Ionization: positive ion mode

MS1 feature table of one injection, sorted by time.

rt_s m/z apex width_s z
955 842.588 5.1e0 5 -
955 534.508 3.2e1 7 -
955 539.542 3.2e1 10 -
955 651.653 2.3e1 4 -
955 391.300 1.4e1 4 -
956 574.542 3.8e1 10 -
956 103.962 2.2e1 11 -
956 527.539 2.0e1 3 -
956 716.223 1.7e1 4 -
956 114.017 9.1e0 4 -
956 224.000 3.7e1 4 -
956 579.581 3.6e1 4 -
956 674.671 3.2e1 11 -
956 583.611 2.0e1 9 -
956 684.642 1.9e1 6 -
957 141.965 4.2e1 2 -
957 607.607 3.1e1 12 -
957 652.666 3.0e1 4 -
957 549.529 2.1e1 6 -
957 136.028 1.9e1 7 -
957 718.735 1.6e1 6 -
957 599.527 1.6e1 6 -
957 560.526 3.3e1 5 -
957 613.537 1.0e1 5 -
957 156.993 8.1e0 8 -
958 507.488 1.1e1 5 -
958 512.531 2.8e1 4 -
958 406.338 2.4e1 2 -
958 716.721 2.0e1 10 -
958 115.968 1.6e1 15 -
958 113.971 1.5e1 4 -
959 646.639 4.1e1 11 -
959 614.570 3.1e1 5 -
959 140.969 1.2e1 7 -
959 712.700 1.1e1 6 -
959 480.482 1.1e1 5 -
959 102.131 3.4e1 17 -
959 542.566 2.2e1 5 -
959 601.557 2.0e1 10 -
959 732.761 1.2e1 4 -
960 593.593 3.6e1 18 -
960 186.987 2.7e1 9 -
960 494.481 1.8e1 2 -
960 565.555 3.5e1 6 -
960 551.541 3.2e1 4 -
960 245.886 1.8e1 10 -
960 301.153 1.3e1 6 -
960 667.699 1.2e1 4 -
961 676.686 3.3e1 5 -
961 565.563 3.0e1 7 -
961 656.620 2.8e1 4 -
961 236.174 9.1e0 7 -
961 172.992 5.1e0 3 -
961 596.615 4.1e1 7 -
961 140.996 3.1e1 5 -
961 539.542 3.0e1 11 -
961 638.668 2.7e1 4 -
961 555.576 2.3e1 4 -
961 587.541 1.9e1 8 -
961 641.593 1.3e1 5 -
962 624.649 4.3e1 7 -
962 616.582 3.7e1 5 -
962 688.684 2.7e1 4 -
962 675.673 2.3e1 4 -
962 569.579 2.3e1 5 -
962 413.270 2.2e1 3 -
962 585.521 1.4e1 4 -
962 124.089 1.0e1 7 -
962 625.632 2.6e1 4 -
962 651.668 2.5e1 6 -
962 682.649 2.2e1 7 -
962 612.674 1.6e1 4 -
962 547.504 1.5e1 3 -
962 105.957 1.5e1 6 -
962 527.553 1.5e1 5 -
963 678.689 3.3e1 9 -
963 623.633 2.6e1 8 -
963 654.582 8.2e0 5 -
963 225.002 7.1e0 5 -
963 581.581 3.2e1 4 -
963 553.565 3.0e1 19 -
963 500.526 1.8e1 5 -
963 535.508 1.7e1 4 -
963 492.475 1.4e1 5 -
964 652.679 3.6e1 10 -
964 591.565 3.6e1 6 -
964 548.527 3.5e1 3 -
964 512.525 3.5e1 9 -
964 522.516 3.3e1 10 -
964 690.704 2.9e1 10 -
964 676.671 2.7e1 6 -
964 113.019 2.3e1 11 -
965 524.522 3.9e1 3 -
965 575.534 2.6e1 5 -
965 542.571 2.4e1 7 -
965 102.096 1.3e1 6 -
965 149.939 7.1e0 4 -
965 658.638 3.3e1 6 -
965 537.524 2.1e1 11 -
965 384.358 1.4e1 6 -
966 522.507 4.3e1 7 -
966 182.974 3.9e1 4 -
966 633.615 2.7e1 4 -
966 715.212 2.5e1 6 -
966 520.487 2.5e1 8 -
966 637.654 2.3e1 5 -
966 555.584 1.6e1 5 -
966 704.726 1.6e1 5 -
966 732.767 1.1e1 4 -
966 577.562 3.3e1 4 -
966 644.634 2.8e1 5 -
966 600.556 2.2e1 5 -
966 698.654 1.6e1 7 -
966 157.090 1.5e1 3 -
966 585.621 1.0e1 7 -
967 141.965 4.1e1 7 -
967 646.643 3.5e1 5 -
967 692.703 2.3e1 5 -
967 482.464 2.1e1 8 -
967 496.494 2.1e1 6 -
967 185.126 8.1e0 6 -
967 630.603 4.0e1 4 1
967 406.341 2.7e1 3 -
967 719.723 8.5e0 4 -
968 536.517 3.8e1 4 -
968 548.523 3.6e1 5 -
968 660.651 3.6e1 8 1
968 141.993 2.5e1 3 -
968 642.600 2.0e1 4 -
968 494.477 1.8e1 3 -
968 585.521 1.4e1 3 -
968 653.697 1.0e1 3 -
968 563.544 2.6e1 11 -
968 670.629 2.6e1 5 -
968 182.200 2.4e1 9 -
968 649.654 2.1e1 7 -
968 583.619 2.0e1 6 -
968 470.479 1.6e1 6 -
968 528.564 1.5e1 9 -
968 466.440 1.2e1 5 -
968 813.226 8.1e0 8 -
969 143.965 3.9e1 5 -
969 510.515 3.6e1 5 -
969 574.550 3.1e1 6 -
969 647.638 2.8e1 9 -
969 113.968 1.4e1 4 -
969 748.762 9.1e0 6 -
969 273.177 2.4e1 5 -
969 927.250 2.0e1 4 -
969 677.677 1.4e1 6 -
969 754.737 7.0e0 4 -
969 663.441 6.1e0 4 -
970 593.586 3.4e1 7 -
970 319.301 2.7e1 4 -
970 675.669 2.2e1 4 -
970 484.487 1.9e1 9 -
970 509.509 1.2e1 6 -
970 468.459 1.0e1 6 -
970 534.514 3.1e1 12 -
970 644.614 3.1e1 9 1
970 551.545 2.9e1 6 -
970 112.522 2.1e1 6 -
970 559.501 1.4e1 5 -
970 514.542 1.4e1 9 -
970 105.960 1.1e1 4 -
971 567.570 3.6e1 15 -
971 676.675 3.4e1 5 -
971 607.602 2.9e1 4 -
971 621.625 2.9e1 4 -
971 706.718 2.0e1 3 -
971 570.610 1.7e1 3 -
971 506.476 1.7e1 8 -
971 519.464 1.6e1 4 -
971 170.103 1.4e1 5 -
971 685.648 1.2e1 3 -
971 626.599 3.8e1 4 -
971 536.527 3.7e1 6 -
971 223.992 3.1e1 3 -
971 591.581 2.9e1 5 -
971 691.708 1.6e1 5 -
971 477.426 6.1e0 4 -
972 562.538 4.1e1 17 -
972 609.615 2.9e1 12 -
972 672.647 2.8e1 4 -
972 573.534 1.9e1 5 -
972 165.993 8.1e0 4 -
972 560.531 3.5e1 11 -
972 581.595 2.7e1 4 -
972 532.497 2.7e1 4 -
972 654.699 1.8e1 4 -
972 149.028 1.7e1 10 -
973 633.614 2.9e1 4 -
973 186.987 1.9e1 9 -
973 229.144 9.1e0 7 -
973 146.987 3.7e1 44 -
973 522.508 3.0e1 4 -
973 927.265 2.1e1 5 -
973 250.188 1.3e1 4 -
974 526.537 3.7e1 6 -
974 565.550 3.4e1 4 -
974 701.684 2.4e1 4 -
974 589.565 2.2e1 6 -
974 535.507 2.0e1 5 -
974 215.137 1.5e1 6 -
974 136.025 1.3e1 4 -
974 512.524 3.4e1 18 -
974 546.512 2.3e1 7 -
974 498.515 2.3e1 4 -
974 598.638 2.1e1 7 -
974 217.119 1.5e1 4 -
974 407.347 1.0e1 6 -
975 574.540 3.2e1 9 -
975 570.495 2.9e1 6 -
975 704.716 2.8e1 5 -
975 140.999 2.8e1 5 -
975 718.737 2.3e1 4 -
975 555.569 2.0e1 6 -
975 482.486 1.3e1 5 -
975 103.962 2.8e1 12 -
975 591.569 2.7e1 4 -
975 508.501 2.1e1 10 -
975 687.658 1.7e1 7 -
975 110.024 1.4e1 7 -
975 484.510 1.3e1 6 -
975 516.452 1.1e1 5 -
976 715.203 1.9e1 7 -
976 391.284 1.2e1 5 -
976 113.973 7.2e0 6 -
976 782.758 6.4e0 5 -
976 102.095 1.6e1 9 -
976 124.095 8.1e0 4 -
977 610.633 3.7e1 6 -
977 588.550 2.7e1 3 -
977 572.510 2.0e1 3 -
977 525.531 1.8e1 5 -
977 143.963 3.9e1 12 -
977 630.616 3.1e1 4 -
977 601.550 2.9e1 4 -
978 582.604 4.3e1 10 -
978 642.600 2.8e1 4 -
978 496.486 2.4e1 5 -
978 927.251 2.1e1 4 1
978 637.641 2.4e1 4 -
978 614.574 2.2e1 4 -
978 628.575 2.1e1 4 -
979 636.648 3.9e1 9 -
979 619.606 3.1e1 9 -
979 631.617 2.5e1 6 -
979 639.673 1.3e1 6 -
979 500.528 1.1e1 6 -
979 567.581 3.2e1 5 -
979 563.532 2.9e1 12 -
979 273.169 2.6e1 4 -
979 157.085 1.6e1 3 -
979 533.495 1.5e1 4 -
979 544.502 1.2e1 3 -
979 145.985 7.8e0 4 -
980 565.560 2.8e1 5 -
980 690.690 2.0e1 3 -
980 576.559 4.3e1 11 -
980 570.485 2.0e1 4 -
980 136.028 1.9e1 9 -
981 579.570 3.4e1 5 -
981 569.587 3.0e1 7 -
981 656.607 2.2e1 4 -
981 496.495 1.9e1 4 -
981 113.018 1.4e1 10 -
981 540.562 3.7e1 13 -
981 605.597 3.6e1 4 -
981 595.609 3.4e1 7 -
981 600.557 2.7e1 5 -
981 555.576 1.8e1 6 -
981 525.519 1.7e1 4 -
981 110.021 1.1e1 7 -
981 925.632 6.1e0 6 -
982 644.627 3.8e1 3 -
982 688.677 2.5e1 9 -
982 572.526 2.0e1 3 -
982 542.567 1.8e1 4 -
982 545.464 1.3e1 7 -
982 544.492 1.2e1 5 -
982 145.958 9.1e0 5 -
982 111.527 1.3e1 6 -
983 550.547 3.9e1 5 -
983 524.519 3.6e1 7 -
983 617.577 3.1e1 6 -
983 510.509 3.0e1 6 -
983 567.563 2.9e1 6 -
983 623.638 2.5e1 5 -
983 147.950 7.0e0 4 -
983 662.657 3.5e1 6 -
983 539.541 2.6e1 7 -
984 536.527 3.7e1 7 -
984 706.713 1.9e1 9 -
984 572.517 1.9e1 4 -
984 535.510 1.8e1 5 -
984 672.665 1.8e1 9 -
984 640.591 1.8e1 3 -
984 129.995 9.1e0 4 -
984 538.553 3.9e1 6 -
984 524.528 3.5e1 11 -
984 508.492 2.4e1 4 -
984 494.483 1.7e1 5 -
984 764.744 9.1e0 3 -
985 648.645 4.4e1 6 -
985 660.653 3.7e1 13 -
985 607.604 3.1e1 10 -
985 670.631 2.4e1 9 -
985 642.600 2.2e1 5 -
985 692.714 2.2e1 3 -
985 638.242 2.2e1 6 -
985 583.596 1.8e1 5 -
985 173.083 8.1e0 7 -
985 284.307 6.1e0 3 -
985 610.619 3.9e1 3 -
985 639.210 2.1e1 5 -
985 141.991 1.6e1 4 -
985 497.493 1.4e1 4 -
986 526.533 3.8e1 3 -
986 650.669 3.2e1 4 -
986 537.520 2.9e1 5 -
986 546.504 2.3e1 8 -
986 927.246 1.7e1 9 -
986 793.575 1.3e1 4 -
986 588.562 2.9e1 6 -
986 704.714 2.5e1 5 -
986 708.501 5.1e0 7 -
987 652.679 3.2e1 7 -
987 554.569 3.1e1 4 -
987 609.623 2.8e1 4 -
987 621.626 2.6e1 4 -
987 103.965 2.4e1 9 -
987 928.282 8.8e0 4 -
987 590.579 4.2e1 7 -
987 582.590 3.9e1 4 -
987 595.605 3.6e1 3 -
987 243.891 2.3e1 3 -
987 613.187 2.1e1 7 -
987 558.509 2.1e1 4 -
987 653.693 1.7e1 3 -
987 331.214 7.1e0 5 -
988 658.640 2.9e1 3 -
988 522.508 2.8e1 8 -
988 143.968 2.8e1 8 -
988 628.575 2.5e1 6 -
988 706.736 2.2e1 3 -
988 498.516 1.9e1 3 -
988 142.992 1.5e1 3 -
988 640.215 1.4e1 5 -
988 500.531 1.1e1 3 -
988 672.637 2.2e1 4 -
988 136.022 1.5e1 3 -
988 693.725 1.4e1 5 -
988 336.329 1.3e1 3 -
989 644.619 3.3e1 5 -
989 217.113 2.0e1 6 -
989 496.506 1.8e1 5 -
989 571.495 1.7e1 3 -
989 504.457 1.3e1 6 -
989 142.105 9.1e0 6 -
989 761.688 5.1e0 5 -
989 550.543 4.1e1 4 -
989 630.605 3.4e1 13 -
989 619.603 3.0e1 4 -
989 563.545 2.2e1 6 -
989 642.609 2.1e1 6 -
989 663.674 2.1e1 5 -
989 141.000 2.1e1 7 -
989 509.508 1.0e1 4 -
989 226.965 7.6e0 4 -
990 538.545 3.6e1 4 -
990 273.176 3.1e1 5 -
990 617.585 2.1e1 5 -
990 105.959 1.6e1 5 -
990 147.946 1.4e1 3 -
990 493.462 1.3e1 5 -
990 618.606 3.9e1 12 -
990 612.200 3.0e1 4 -
990 583.599 2.0e1 5 -
990 631.587 1.9e1 4 -
990 170.104 1.2e1 11 -
990 226.968 9.2e0 4 -
990 760.769 7.1e0 5 -
991 604.596 4.1e1 6 -
991 676.687 2.7e1 7 -
991 666.667 2.5e1 6 -
991 603.568 2.2e1 3 -
991 406.345 2.2e1 5 -
991 553.557 2.1e1 3 -
991 533.485 1.5e1 4 -
991 100.011 5.1e0 3 -
991 609.613 2.8e1 6 -
991 702.698 1.9e1 4 -
991 110.023 6.1e0 8 -
992 103.958 2.4e1 8 -
992 171.154 1.2e1 11 -
992 529.492 1.0e1 5 -
992 124.089 7.1e0 4 -
992 646.636 4.3e1 4 -
992 590.572 4.0e1 4 -
